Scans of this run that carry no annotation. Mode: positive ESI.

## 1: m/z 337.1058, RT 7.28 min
strong (>30%): 337.107
medium (5-30%): 94.072 175.036 177.045 178.174 181.088 185.983 192.848 195.015 195.054 201.043 203.179 233.076 242.087 247.093 285.152 304.017 314.687 323.685
weak (<5%): 96.091 134.995 145.100 155.004 159.032 173.129 178.051 187.150 200.155 205.162 219.052 221.126 230.158 240.185 286.148 286.886 307.106

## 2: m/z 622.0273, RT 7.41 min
strong (>30%): 622.026
medium (5-30%): 95.083 107.086 111.045 125.992 163.148 169.098 210.925 212.926 232.922 247.927 252.929 260.942 267.937 269.942 282.317 285.951 289.942 311.959 329.959 330.890 335.165 389.870 436.327 460.230 521.207 533.032 539.995 548.179 558.016
weak (<5%): 311.212 314.072 336.956 393.966 477.978 488.182

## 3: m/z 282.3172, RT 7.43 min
strong (>30%): 282.316
medium (5-30%): 133.091 182.076 192.906 215.141 216.929 217.086 222.947 229.083 249.952 258.088 271.081
weak (<5%): 229.206 265.254

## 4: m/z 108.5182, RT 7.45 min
strong (>30%): 98.514
medium (5-30%): 86.503 94.654 96.011 97.516 105.017
weak (<5%): 88.442

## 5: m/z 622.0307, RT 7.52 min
strong (>30%): 622.030
medium (5-30%): 177.115 228.913 245.940 289.923 289.946 331.988 476.003 477.981 620.373
weak (<5%): 134.063 153.979 168.972 255.076 258.934 270.982 294.084 314.068 314.947 340.118 351.965 365.081 411.754 449.984 474.074 480.292 481.182 483.167 534.583 540.007 548.196 557.948 570.787 579.486 611.600 616.660

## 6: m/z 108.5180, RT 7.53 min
strong (>30%): 77.999 87.003 96.010 98.015 105.016

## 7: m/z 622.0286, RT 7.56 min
strong (>30%): 622.028
medium (5-30%): 245.937 331.952 455.986 540.003 551.341
weak (<5%): 163.046 165.029 176.042 211.059 214.173 227.142 239.190 246.918 263.951 283.927 291.953 296.931 321.148 332.080 352.942 372.874 373.164 383.204 393.969 397.262 411.982 419.026 434.978 442.482 478.858 483.810 507.243 552.331 573.139 620.351

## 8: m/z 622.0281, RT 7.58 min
strong (>30%): 622.030
medium (5-30%): 132.022 147.013 161.097 178.934 215.061 220.072 241.940 246.919 274.935 288.932 297.119 300.160 308.941 309.956 324.117 331.951 349.976 402.875 451.195 453.131 491.318 507.126 523.362 539.998 551.354 552.370 568.051
weak (<5%): 207.875 262.158 287.942 292.927 411.444 418.732 452.659 593.105

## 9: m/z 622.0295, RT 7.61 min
strong (>30%): 622.026
medium (5-30%): 182.958 245.930 266.932 269.943 289.940 302.026 329.957 373.974 389.173 393.138 475.994 477.985 504.136 540.012 583.285 596.894
weak (<5%): 109.104 133.086 159.119 229.186 232.920 270.918 270.988 288.933 291.937 351.964 371.965 376.199 396.021 413.988 447.032 465.239 527.772 561.253 601.230

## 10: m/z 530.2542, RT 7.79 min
strong (>30%): 189.055 485.196 486.200
medium (5-30%): 131.051 159.044 190.059 203.071 229.089 255.101 269.120 283.132 284.137 363.088 377.110
weak (<5%): 173.060 215.070 217.087 231.098 243.107 309.140 487.193 528.218 530.260

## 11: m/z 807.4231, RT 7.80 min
strong (>30%): 189.056 485.196
medium (5-30%): 190.059 203.070 217.087 229.082 255.106 269.117 283.134 309.148 377.101 486.197
weak (<5%): 131.050 159.044 230.094 267.107 270.122 507.177 804.497

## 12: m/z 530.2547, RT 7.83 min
strong (>30%): 189.055 203.071 485.197
medium (5-30%): 131.050 190.061 215.077 229.092 269.117 283.135 286.076 363.090 377.103 486.198 487.203 528.170 528.212
weak (<5%): 159.047 187.038 243.079 255.098 258.077 271.115 284.134 287.072 295.132 301.143 348.028 364.091 433.961 445.093 457.021 488.220

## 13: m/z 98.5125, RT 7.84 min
strong (>30%): 77.999 79.016 95.954 96.010
medium (5-30%): 75.928

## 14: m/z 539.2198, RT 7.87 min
strong (>30%): 184.074 244.062 272.056 539.218
medium (5-30%): 181.088 185.078 226.964 233.120 234.126 246.071 250.161 251.157 273.058 274.066 292.992 338.104 435.119 454.744 481.163 495.336 507.497 521.205 522.219 524.222 536.367 537.380
weak (<5%): 86.096 229.041 241.089 293.895 332.894 419.147 465.023 506.576 523.211 523.302

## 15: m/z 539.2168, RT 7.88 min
strong (>30%): 184.074 244.057 272.055 539.217
medium (5-30%): 166.140 181.092 201.037 231.054 234.126 245.062 248.144 250.155 251.169 253.174 273.061 274.040 274.071 481.182 485.202 507.461 521.206 522.210 523.230 524.227 536.368 537.382
weak (<5%): 184.008 223.038 230.042 242.126 270.070 361.128 463.028 471.675 498.742 532.372

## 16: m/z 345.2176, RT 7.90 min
strong (>30%): 343.224
medium (5-30%): 81.032 90.976 106.040 120.966 131.000 135.045 172.083 183.096 201.166 213.063 214.159 226.950 233.093 233.189 234.104 241.159 243.168 243.900 247.092 247.125 250.944 261.152 269.251 277.077 285.069 303.026 304.907 309.279 325.145 326.037 327.050 343.156
weak (<5%): 224.028

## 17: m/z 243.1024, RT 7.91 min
strong (>30%): 131.049 243.104
medium (5-30%): 111.084 111.113 117.070 132.058 136.931 153.062 154.944 172.953 173.045 174.958 175.035 177.044 188.071 189.027 189.053 190.967 195.055 198.959 199.965 200.065 201.053 201.114 211.068 213.050 221.020 223.040
weak (<5%): 202.168

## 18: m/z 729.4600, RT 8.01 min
strong (>30%): 379.216 380.223
medium (5-30%): 141.023 147.117 159.033 163.150 177.045 195.055 199.065 203.180 217.075 235.085 261.104 279.110 319.147 323.157 361.207 397.223 419.254 425.221 463.275 481.282 482.295 509.277 581.388 627.395 683.458 729.464
weak (<5%): 133.103 218.077 263.083 362.212 363.064 407.211 525.326 628.402

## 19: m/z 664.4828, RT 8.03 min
strong (>30%): 345.241
medium (5-30%): 81.032 125.058 147.118 163.149 203.181 221.190 243.173 346.244 379.217
weak (<5%): 81.070 95.086 107.085 164.151 204.181 217.076 235.086 244.176 361.207 380.221

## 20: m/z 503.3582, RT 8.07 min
strong (>30%): 265.085
medium (5-30%): 147.116 163.149 177.046 189.060 199.055 216.927 243.087 247.111 263.981 264.102 266.087 282.112 368.211 433.191 450.138 498.494 500.387
weak (<5%): 118.923 149.129 161.124 162.923 172.952 203.183 210.098 248.148 253.041 253.082 319.133 377.294 379.221 405.123 423.191 475.194 495.840 497.914

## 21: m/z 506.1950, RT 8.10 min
strong (>30%): 239.161 264.096 265.079 266.153 459.907
medium (5-30%): 163.149 175.033 189.993 192.091 193.071 203.074 207.068 220.118 224.138 243.127 245.082 246.129 251.056 263.025 270.933 283.238 295.165 327.038 338.105 364.134 397.248 418.053 429.097 436.196 442.189 453.120 470.110 480.474 481.301 489.309 503.290

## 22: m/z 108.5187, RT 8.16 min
strong (>30%): 87.005 90.937 95.014 96.013 99.949 105.016
medium (5-30%): 90.904

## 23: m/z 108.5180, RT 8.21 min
strong (>30%): 77.999 96.009 106.018
medium (5-30%): 80.057 87.002

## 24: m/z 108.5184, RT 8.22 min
strong (>30%): 86.007 87.003 95.019 96.010 105.013
medium (5-30%): 97.012 99.948

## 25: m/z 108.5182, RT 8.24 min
strong (>30%): 96.010 98.513
medium (5-30%): 100.269

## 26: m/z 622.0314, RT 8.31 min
strong (>30%): 622.033
medium (5-30%): 136.012 167.084 188.962 212.916 226.980 227.046 230.050 243.942 244.927 254.933 256.152 277.207 284.060 290.923 291.935 294.078 300.234 324.126 341.122 349.124 352.952 371.771 393.393 393.959 413.984 415.946 451.231 477.994 482.755 495.084 534.111 540.013 558.037 619.441 620.453

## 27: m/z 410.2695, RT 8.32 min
strong (>30%): 180.066 410.268
medium (5-30%): 121.029 164.068
weak (<5%): 86.023 93.070 107.052 122.104 161.108 162.052 165.073 181.077 212.088 226.061 257.933 262.924 330.967 342.201 366.059 372.888

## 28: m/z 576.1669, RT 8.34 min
strong (>30%): 576.165
medium (5-30%): 345.245 349.141 476.113 477.088 478.072 480.116 490.130 491.110 492.109 502.100 508.099 515.061 516.121 517.163 518.127 530.119 545.140 546.122 548.177 549.177 561.132
weak (<5%): 233.065 324.025 328.164 367.153 418.900 431.901 458.126 490.077 493.114 498.088 516.149 519.153 531.126 573.449

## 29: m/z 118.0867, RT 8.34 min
strong (>30%): 118.085
medium (5-30%): 102.956

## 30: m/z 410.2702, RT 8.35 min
strong (>30%): 180.065 410.268
medium (5-30%): 121.027 164.071
weak (<5%): 86.023 93.068 107.052 109.066 115.053 119.083 122.029 146.061 161.132 165.076 181.066 187.037 189.075 220.176 224.206 229.091 240.844 248.088 248.130 302.042 316.915 342.211 342.943 347.088 348.044 349.167 398.083 403.380

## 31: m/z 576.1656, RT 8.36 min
strong (>30%): 576.162
medium (5-30%): 125.059 137.098 243.176 248.197 295.082 302.064 307.074 316.196 336.838 345.243 346.224 364.260 367.158 390.131 437.088 440.860 449.935 459.146 469.140 475.715 477.076 478.101 490.086 490.130 502.851 506.118 514.097 515.104 518.120 521.182 529.728 530.151 546.113 548.169 549.181

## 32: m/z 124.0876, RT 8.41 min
strong (>30%): 124.090
medium (5-30%): 84.056 84.961 97.079
weak (<5%): 115.961

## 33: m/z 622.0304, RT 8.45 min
strong (>30%): 622.028
medium (5-30%): 213.145 269.958 331.951 351.966 414.880 512.224 539.997 551.082 558.045 579.993 600.795 601.728 616.696 619.451
weak (<5%): 158.966 189.926 245.933 258.087 265.942 268.983 310.011 329.968 333.955 350.896 379.066 379.261 380.940 413.978 426.829 486.790 563.252 573.112 590.634 600.013 601.795

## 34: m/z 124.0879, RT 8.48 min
strong (>30%): 124.088
weak (<5%): 79.055

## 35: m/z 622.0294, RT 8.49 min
strong (>30%): 622.027
medium (5-30%): 149.950 159.119 188.916 228.973 234.953 262.845 272.940 288.918 306.120 309.104 331.956 341.125 379.012 379.253 390.216 391.217 395.970 426.957 436.000 503.830 518.742 528.321 545.417 550.013 558.024 604.022
weak (<5%): 226.972 289.953 326.104 354.949 457.976 476.000 501.977 572.849 619.938

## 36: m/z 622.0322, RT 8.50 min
strong (>30%): 622.028
medium (5-30%): 104.108 128.961 181.986 188.010 197.121 205.107 206.875 229.926 245.934 246.927 257.291 265.949 274.933 289.936 311.080 329.959 331.973 336.942 338.103 340.099 354.945 374.935 398.805 404.811 413.972 416.910 495.965 497.942 504.173 504.885 516.509 534.786 539.996 558.022 604.628

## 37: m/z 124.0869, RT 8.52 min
strong (>30%): 124.089
medium (5-30%): 84.947 97.037

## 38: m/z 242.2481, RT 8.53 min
strong (>30%): 242.249
medium (5-30%): 115.099 190.064
weak (<5%): 81.070 95.085 102.094 131.052 135.121 185.056 189.055 201.060 203.075 206.065 211.071 212.067 215.186 218.037 219.965 220.912

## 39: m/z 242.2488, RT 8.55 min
strong (>30%): 242.247
medium (5-30%): 115.057 117.081 131.048 155.012 160.048 187.073 189.024 189.055 201.059 207.003 220.010 222.899 227.938
weak (<5%): 88.077 177.049 195.053

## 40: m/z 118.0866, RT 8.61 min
strong (>30%): 118.088
medium (5-30%): 107.027 115.970

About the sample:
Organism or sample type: Citrus sinensis
Instrument: maXis 4G
Preparation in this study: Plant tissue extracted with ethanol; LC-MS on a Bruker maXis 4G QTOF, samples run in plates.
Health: Non-Survivor
Hlb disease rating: 1
Material: Roots
Genotype: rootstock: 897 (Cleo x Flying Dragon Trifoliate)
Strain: Ruby Red
Data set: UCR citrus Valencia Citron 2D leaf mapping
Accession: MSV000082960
